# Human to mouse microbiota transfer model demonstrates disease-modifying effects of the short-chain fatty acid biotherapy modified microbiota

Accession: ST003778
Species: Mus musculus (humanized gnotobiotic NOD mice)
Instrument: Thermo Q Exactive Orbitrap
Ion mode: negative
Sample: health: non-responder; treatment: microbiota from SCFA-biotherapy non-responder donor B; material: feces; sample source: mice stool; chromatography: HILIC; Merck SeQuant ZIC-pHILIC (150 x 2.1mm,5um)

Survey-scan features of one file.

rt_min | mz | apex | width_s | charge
11.67 | 321.061 | 4.5e5 | 18 | -
11.67 | 256.059 | 3.5e5 | 17 | -
11.67 | 528.289 | 3.1e5 | 21 | -
11.67 | 268.094 | 2.7e5 | 21 | -
11.69 | 223.061 | 5.5e5 | 18 | -
11.70 | 414.139 | 7.3e5 | 22 | -
11.70 | 167.035 | 4.7e5 | 18 | -
11.70 | 172.991 | 4.6e5 | 19 | -
11.70 | 263.023 | 3.9e5 | 29 | -
11.70 | 180.067 | 3.5e5 | 24 | -
11.70 | 223.072 | 3.1e5 | 17 | -
11.72 | 217.036 | 6.8e5 | 20 | -
11.72 | 288.070 | 4.4e5 | 20 | -
11.73 | 211.028 | 2.7e6 | 15 | -
11.75 | 153.039 | 8.7e5 | 19 | 2
11.77 | 307.086 | 1.1e6 | 18 | -
11.77 | 269.078 | 3.5e5 | 16 | -
11.77 | 448.146 | 3.0e5 | 66 | -
11.78 | 306.119 | 1.1e6 | 77 | -
11.78 | 286.188 | 1.1e6 | 29 | -
11.78 | 456.172 | 3.8e5 | 22 | -
11.78 | 164.035 | 3.7e5 | 15 | -
11.78 | 178.072 | 3.0e5 | 29 | -
11.78 | 289.056 | 2.9e5 | 38 | -
11.80 | 133.051 | 6.2e5 | 27 | -
11.80 | 329.147 | 4.5e5 | 22 | -
11.80 | 272.090 | 3.9e5 | 17 | -
11.81 | 313.056 | 8.8e5 | 22 | -
11.81 | 175.072 | 7.9e5 | 35 | -
11.81 | 416.214 | 6.6e5 | 21 | -
11.81 | 535.108 | 6.5e5 | 18 | -
11.81 | 328.102 | 3.9e5 | 83 | -
11.81 | 298.091 | 3.6e5 | 27 | -
11.83 | 318.083 | 2.0e6 | 20 | -
11.83 | 274.141 | 1.7e6 | 17 | 1
11.83 | 225.099 | 1.4e6 | 17 | -
11.83 | 358.092 | 4.3e5 | 17 | -
11.83 | 480.176 | 3.9e5 | 18 | -
11.83 | 317.135 | 3.1e5 | 23 | -
11.84 | 151.026 | 1.4e6 | 15 | -
